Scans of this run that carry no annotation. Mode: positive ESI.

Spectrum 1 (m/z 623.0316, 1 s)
331.944 | 11;
351.952 | 9;
353.947 | 5;
393.964 | 21;
413.970 | 14;
415.967 | 14;
455.982 | 19;
457.981 | 6;
475.990 | 21;
477.985 | 39;
540.004 | 98;
541.008 | 9;
558.016 | 34;
623.032 | 100

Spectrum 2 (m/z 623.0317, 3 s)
289.931 | 7;
331.944 | 11;
351.951 | 9;
393.963 | 21;
413.969 | 16;
415.966 | 13;
455.982 | 18;
457.979 | 6;
475.990 | 21;
477.985 | 39;
540.004 | 96;
541.006 | 9;
558.015 | 28;
623.032 | 100

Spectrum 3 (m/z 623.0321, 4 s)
289.931 | 7;
331.944 | 12;
351.952 | 8;
393.964 | 22;
413.971 | 12;
415.966 | 14;
455.984 | 18;
457.978 | 6;
475.989 | 20;
477.986 | 34;
540.004 | 100;
541.008 | 10;
558.016 | 31;
623.031 | 98

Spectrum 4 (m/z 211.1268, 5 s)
70.031 | 43;
98.031 | 51;
104.987 | 17;
114.063 | 32;
122.997 | 37;
127.062 | 11;
130.977 | 9;
135.000 | 30;
138.104 | 69;
153.046 | 10;
154.051 | 100;
155.130 | 15;
183.129 | 46;
211.126 | 72

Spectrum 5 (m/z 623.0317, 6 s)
289.930 | 6;
331.945 | 10;
351.952 | 9;
393.964 | 19;
413.971 | 14;
415.967 | 13;
455.983 | 17;
457.978 | 5;
475.989 | 20;
477.985 | 37;
540.003 | 99;
541.006 | 9;
558.014 | 29;
623.031 | 100

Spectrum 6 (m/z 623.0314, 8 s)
289.932 | 7;
331.944 | 11;
351.950 | 6;
393.964 | 21;
413.971 | 11;
415.966 | 15;
455.982 | 16;
457.978 | 6;
475.988 | 19;
477.986 | 37;
540.003 | 100;
541.007 | 10;
558.015 | 30;
623.031 | 96

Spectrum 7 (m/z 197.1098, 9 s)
70.031 | 29;
72.049 | 17;
98.030 | 28;
100.046 | 12;
112.000 | 8;
112.086 | 6;
124.087 | 46;
137.047 | 6;
141.114 | 17;
153.044 | 9;
153.113 | 6;
154.052 | 100;
169.112 | 30;
197.109 | 36

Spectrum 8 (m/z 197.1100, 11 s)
70.032 | 30;
98.030 | 45;
100.047 | 10;
124.086 | 62;
135.068 | 7;
136.996 | 9;
141.115 | 17;
152.086 | 8;
153.042 | 12;
153.085 | 8;
154.051 | 100;
169.113 | 27;
180.081 | 12;
197.110 | 53

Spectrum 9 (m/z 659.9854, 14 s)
158.942 | 19;
177.041 | 8;
191.021 | 9;
191.058 | 100;
192.061 | 10;
207.034 | 13;
216.906 | 14;
219.066 | 43;
226.936 | 28;
235.042 | 8;
242.911 | 12;
317.012 | 10;
327.041 | 22;
365.095 | 13

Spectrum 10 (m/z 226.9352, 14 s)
90.946 | 75;
125.045 | 44;
137.044 | 19;
141.041 | 11;
141.080 | 22;
153.043 | 10;
154.052 | 15;
159.089 | 9;
169.076 | 27;
170.076 | 6;
181.115 | 17;
209.111 | 100;
210.114 | 14;
211.093 | 12

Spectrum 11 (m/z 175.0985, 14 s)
70.032 | 100;
112.054 | 4;
114.074 | 4;
116.044 | 10;
118.059 | 10;
130.072 | 18;
175.097 | 5

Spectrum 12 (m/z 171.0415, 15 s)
106.037 | 6;
124.050 | 9;
134.035 | 100;
135.039 | 14;
152.048 | 21;
171.042 | 4

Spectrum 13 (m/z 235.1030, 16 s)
70.032 | 5;
82.021 | 8;
83.029 | 5;
93.015 | 6;
110.044 | 100;
111.046 | 4;
121.013 | 4;
154.051 | 5;
162.081 | 17;
166.040 | 6;
207.106 | 8;
217.091 | 9;
235.103 | 59

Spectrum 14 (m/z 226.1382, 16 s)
70.032 | 12;
84.050 | 12;
98.031 | 7;
112.048 | 7;
125.045 | 100;
126.049 | 5;
141.078 | 8;
153.043 | 8;
154.051 | 48;
169.076 | 8;
181.114 | 18;
209.111 | 100;
210.114 | 7;
226.138 | 6

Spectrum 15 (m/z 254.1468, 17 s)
98.031 | 12;
125.045 | 21;
167.097 | 40;
194.110 | 13;
195.094 | 100;
196.098 | 8;
254.147 | 10

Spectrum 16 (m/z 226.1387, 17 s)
70.032 | 13;
84.050 | 13;
98.031 | 5;
112.049 | 7;
125.045 | 100;
126.050 | 6;
127.061 | 5;
136.087 | 4;
153.043 | 8;
154.051 | 49;
181.114 | 18;
209.111 | 92;
210.114 | 6;
226.138 | 6

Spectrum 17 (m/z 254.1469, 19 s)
98.031 | 13;
125.045 | 23;
167.097 | 43;
194.110 | 15;
195.094 | 100;
196.097 | 8;
254.147 | 11

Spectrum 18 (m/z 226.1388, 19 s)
70.032 | 13;
84.050 | 11;
98.031 | 5;
112.048 | 6;
125.045 | 100;
136.088 | 4;
141.078 | 6;
153.044 | 9;
154.051 | 49;
169.076 | 5;
181.114 | 18;
209.111 | 81;
210.114 | 6;
226.138 | 6

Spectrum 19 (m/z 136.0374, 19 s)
91.994 | 21;
94.010 | 5;
109.023 | 5;
119.009 | 100;
120.012 | 5;
136.037 | 49

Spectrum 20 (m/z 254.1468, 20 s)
98.031 | 12;
125.045 | 21;
166.113 | 5;
167.097 | 43;
194.110 | 17;
195.094 | 100;
196.097 | 8;
254.147 | 11

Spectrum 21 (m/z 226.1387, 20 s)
70.032 | 10;
84.050 | 10;
112.048 | 6;
125.045 | 100;
126.049 | 5;
136.087 | 4;
153.043 | 9;
154.051 | 45;
181.114 | 18;
209.111 | 99;
210.114 | 6;
226.139 | 7

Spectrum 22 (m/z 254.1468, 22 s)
98.031 | 13;
125.045 | 21;
166.113 | 5;
167.097 | 46;
194.110 | 18;
195.094 | 100;
196.098 | 7;
254.147 | 12

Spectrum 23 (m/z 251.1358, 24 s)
98.031 | 12;
110.044 | 14;
125.045 | 22;
166.113 | 4;
167.097 | 43;
178.113 | 5;
194.110 | 16;
195.094 | 100

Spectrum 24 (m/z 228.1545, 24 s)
72.048 | 20;
84.050 | 51;
85.009 | 29;
99.063 | 64;
112.048 | 38;
113.007 | 34;
125.045 | 54;
127.061 | 88;
138.103 | 62;
154.051 | 32;
156.067 | 24;
183.129 | 59;
209.111 | 35;
211.127 | 100

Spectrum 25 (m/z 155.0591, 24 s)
70.032 | 60;
82.034 | 42;
85.008 | 11;
95.031 | 3;
98.031 | 7;
99.063 | 10;
110.033 | 3;
123.029 | 4;
124.036 | 10;
127.061 | 39;
130.040 | 4;
137.046 | 3;
153.043 | 4;
155.059 | 100

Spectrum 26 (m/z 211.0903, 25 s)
70.032 | 32;
86.029 | 24;
98.031 | 56;
114.028 | 52;
118.039 | 26;
120.018 | 20;
125.046 | 30;
132.019 | 13;
146.037 | 43;
165.080 | 28;
168.035 | 70;
170.050 | 30;
186.047 | 24;
211.090 | 100

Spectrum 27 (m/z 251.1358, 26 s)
98.031 | 9;
110.044 | 30;
125.045 | 19;
167.097 | 29;
178.114 | 10;
194.110 | 5;
195.094 | 100;
251.136 | 6

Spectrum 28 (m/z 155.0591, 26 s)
70.032 | 73;
82.034 | 48;
85.009 | 18;
95.031 | 11;
98.032 | 6;
99.063 | 14;
108.040 | 11;
110.032 | 5;
123.029 | 11;
124.038 | 23;
127.020 | 10;
127.061 | 43;
153.044 | 5;
155.059 | 100

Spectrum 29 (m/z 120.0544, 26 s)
77.006 | 38;
81.002 | 4;
91.024 | 50;
95.020 | 11;
102.018 | 10;
103.026 | 100;
104.028 | 10;
105.016 | 12;
118.038 | 12;
120.054 | 17

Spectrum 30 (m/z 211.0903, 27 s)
70.032 | 33;
86.029 | 28;
98.031 | 63;
114.028 | 66;
118.039 | 35;
120.018 | 28;
132.020 | 17;
146.037 | 61;
165.081 | 34;
168.035 | 66;
170.051 | 35;
186.047 | 22;
193.077 | 12;
211.090 | 100

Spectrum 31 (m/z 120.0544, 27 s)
77.006 | 33;
91.024 | 43;
92.027 | 4;
95.020 | 15;
102.018 | 7;
103.026 | 100;
104.028 | 13;
105.016 | 8;
118.039 | 4;
120.054 | 15

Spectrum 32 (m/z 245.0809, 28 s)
84.013 | 7;
125.045 | 62;
153.080 | 16;
181.077 | 100;
182.081 | 7

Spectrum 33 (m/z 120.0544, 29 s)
77.006 | 30;
91.024 | 40;
95.020 | 10;
102.018 | 10;
103.026 | 100;
104.029 | 10;
105.016 | 8;
118.039 | 12;
120.055 | 14

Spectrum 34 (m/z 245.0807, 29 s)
84.013 | 7;
125.045 | 59;
153.080 | 17;
181.077 | 100;
182.081 | 7

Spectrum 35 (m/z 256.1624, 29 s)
70.031 | 7;
98.031 | 27;
120.054 | 7;
124.086 | 7;
125.045 | 25;
127.061 | 8;
152.085 | 13;
167.097 | 37;
169.113 | 40;
194.110 | 7;
195.094 | 100;
196.097 | 10;
197.110 | 50;
256.162 | 7

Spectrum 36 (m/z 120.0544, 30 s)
77.006 | 31;
81.001 | 4;
91.024 | 50;
93.040 | 5;
95.020 | 13;
102.018 | 10;
103.026 | 100;
104.028 | 12;
105.016 | 13;
118.039 | 10;
120.055 | 18

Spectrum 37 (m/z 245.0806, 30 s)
84.013 | 5;
125.045 | 40;
153.080 | 12;
181.077 | 100;
182.081 | 7

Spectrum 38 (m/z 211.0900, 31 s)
70.032 | 26;
86.029 | 25;
91.024 | 15;
94.036 | 15;
98.031 | 62;
114.028 | 70;
118.039 | 57;
120.018 | 49;
132.019 | 35;
146.037 | 100;
165.081 | 15;
168.034 | 14;
174.034 | 15;
211.090 | 93

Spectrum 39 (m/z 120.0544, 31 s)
77.006 | 35;
91.024 | 47;
92.028 | 5;
93.039 | 5;
95.020 | 16;
102.018 | 8;
103.026 | 100;
104.028 | 13;
105.017 | 10;
118.038 | 8;
120.054 | 17

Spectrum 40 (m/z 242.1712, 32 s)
84.050 | 31;
85.009 | 16;
86.065 | 23;
112.048 | 26;
113.007 | 18;
113.080 | 55;
125.045 | 33;
141.078 | 91;
152.121 | 42;
169.076 | 12;
170.084 | 14;
181.077 | 100;
197.146 | 58;
225.143 | 92

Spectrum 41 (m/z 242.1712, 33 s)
84.050 | 35;
85.009 | 14;
86.065 | 22;
112.048 | 24;
113.007 | 18;
113.080 | 56;
125.045 | 31;
141.079 | 95;
152.121 | 47;
170.084 | 15;
181.077 | 94;
197.146 | 54;
225.143 | 100;
242.172 | 11

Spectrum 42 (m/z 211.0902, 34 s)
68.016 | 7;
70.032 | 19;
86.029 | 26;
91.024 | 6;
94.036 | 8;
98.031 | 65;
114.028 | 69;
118.039 | 19;
120.018 | 15;
132.019 | 10;
146.036 | 31;
168.035 | 9;
174.033 | 6;
211.090 | 100

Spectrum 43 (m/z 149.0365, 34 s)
77.006 | 29;
79.023 | 18;
80.017 | 4;
91.024 | 20;
93.040 | 5;
95.020 | 13;
103.026 | 100;
104.026 | 7;
105.016 | 9;
107.022 | 6;
133.052 | 6;
134.070 | 4;
135.006 | 8;
147.038 | 4

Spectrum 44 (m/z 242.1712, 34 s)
84.050 | 40;
85.009 | 20;
86.066 | 29;
112.048 | 33;
113.008 | 24;
113.080 | 65;
125.045 | 29;
141.078 | 100;
152.121 | 53;
169.076 | 11;
170.084 | 16;
181.077 | 77;
197.146 | 58;
225.143 | 97

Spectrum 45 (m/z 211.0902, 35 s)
68.015 | 8;
70.032 | 21;
86.029 | 31;
98.031 | 64;
114.028 | 72;
118.038 | 10;
120.018 | 10;
125.046 | 6;
132.020 | 7;
146.037 | 18;
154.051 | 6;
168.035 | 10;
170.050 | 6;
211.090 | 100

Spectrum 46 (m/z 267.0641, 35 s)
100.047 | 25;
107.022 | 11;
110.044 | 9;
120.054 | 100;
125.045 | 9;
130.976 | 12;
136.050 | 13;
148.989 | 10;
166.065 | 18;
176.035 | 9;
183.129 | 19;
203.061 | 11;
211.127 | 24;
267.064 | 10

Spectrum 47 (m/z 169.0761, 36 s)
70.032 | 100;
72.011 | 23;
96.052 | 24;
98.031 | 37;
103.025 | 7;
104.029 | 18;
121.057 | 20;
124.049 | 7;
130.040 | 9;
134.036 | 13;
141.079 | 14;
152.048 | 8;
154.051 | 7;
169.076 | 65

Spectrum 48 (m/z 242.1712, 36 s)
84.050 | 35;
85.008 | 17;
86.066 | 21;
112.048 | 26;
113.007 | 21;
113.080 | 60;
141.078 | 96;
152.121 | 47;
169.076 | 10;
170.084 | 16;
181.077 | 26;
197.146 | 57;
225.143 | 100;
242.171 | 11

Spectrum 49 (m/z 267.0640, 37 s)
98.031 | 28;
105.041 | 30;
110.043 | 22;
120.055 | 21;
125.046 | 15;
130.976 | 29;
136.049 | 15;
138.103 | 17;
141.078 | 18;
148.989 | 19;
166.102 | 20;
183.130 | 75;
211.127 | 100;
252.119 | 17

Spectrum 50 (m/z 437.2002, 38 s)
70.032 | 23;
110.044 | 20;
115.060 | 14;
127.061 | 16;
136.051 | 76;
155.059 | 18;
156.055 | 28;
169.112 | 15;
203.085 | 100;
204.088 | 11;
207.095 | 24;
212.122 | 30;
244.114 | 12;
269.148 | 16

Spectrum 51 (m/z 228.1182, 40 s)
70.032 | 11;
84.049 | 6;
85.009 | 25;
86.066 | 14;
96.051 | 9;
113.007 | 9;
113.080 | 59;
141.079 | 100;
142.081 | 5;
143.050 | 7;
159.070 | 15;
169.076 | 15;
181.077 | 5;
211.090 | 13

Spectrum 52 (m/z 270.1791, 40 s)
70.031 | 5;
86.066 | 5;
98.031 | 22;
105.042 | 7;
113.080 | 6;
138.104 | 11;
141.079 | 11;
166.101 | 13;
183.130 | 69;
184.134 | 7;
211.127 | 100;
212.130 | 9;
253.151 | 5;
270.179 | 16

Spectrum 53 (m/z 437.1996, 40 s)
70.032 | 22;
110.044 | 17;
115.060 | 10;
127.061 | 13;
136.051 | 77;
155.059 | 12;
156.054 | 24;
169.113 | 8;
203.085 | 100;
204.088 | 12;
207.095 | 23;
212.122 | 23;
235.096 | 7;
269.147 | 12

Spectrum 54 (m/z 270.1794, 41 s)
86.065 | 4;
98.031 | 23;
105.042 | 6;
113.081 | 5;
138.104 | 10;
141.078 | 12;
166.101 | 14;
183.130 | 70;
184.133 | 6;
211.127 | 100;
212.131 | 9;
253.151 | 5;
270.179 | 18

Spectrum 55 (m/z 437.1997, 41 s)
70.032 | 24;
110.044 | 30;
115.060 | 10;
127.061 | 15;
136.051 | 68;
155.059 | 15;
156.055 | 33;
169.113 | 11;
201.105 | 10;
203.085 | 100;
204.088 | 10;
207.096 | 23;
212.122 | 21;
269.149 | 12

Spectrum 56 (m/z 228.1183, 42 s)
70.032 | 10;
84.050 | 6;
85.009 | 24;
86.065 | 13;
96.052 | 11;
113.007 | 10;
113.080 | 56;
114.083 | 4;
141.078 | 100;
142.082 | 5;
143.050 | 7;
169.076 | 16;
211.090 | 14

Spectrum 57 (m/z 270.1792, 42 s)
86.066 | 5;
98.031 | 25;
113.080 | 6;
138.104 | 12;
141.079 | 12;
166.101 | 14;
183.130 | 74;
184.133 | 8;
211.127 | 100;
212.130 | 10;
253.152 | 6;
270.179 | 15

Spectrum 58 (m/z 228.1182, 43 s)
70.032 | 10;
84.050 | 5;
85.009 | 23;
86.066 | 15;
96.052 | 10;
113.007 | 10;
113.080 | 58;
124.050 | 4;
141.078 | 100;
142.082 | 6;
169.076 | 17;
211.090 | 15

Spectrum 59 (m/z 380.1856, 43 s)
84.013 | 4;
86.065 | 12;
110.044 | 87;
111.046 | 6;
129.077 | 6;
136.051 | 12;
156.054 | 100;
157.057 | 7;
197.110 | 18;
380.185 | 17

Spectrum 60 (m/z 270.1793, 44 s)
86.066 | 5;
98.031 | 25;
113.080 | 7;
138.104 | 12;
141.078 | 12;
166.101 | 13;
183.130 | 73;
184.133 | 7;
211.127 | 100;
212.130 | 9;
253.152 | 5;
270.179 | 17

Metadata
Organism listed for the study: Skin microbe isolates
MS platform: impact HD
Study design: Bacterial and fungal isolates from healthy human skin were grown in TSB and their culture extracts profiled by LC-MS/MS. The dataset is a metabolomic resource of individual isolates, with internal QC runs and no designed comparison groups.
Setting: human skin isolate
Material: culture extract of skin isolate
Medium: TSB
Extract: SPE HLB, 100% MeOH elution
Title: Human Skin Microbiome Isolates
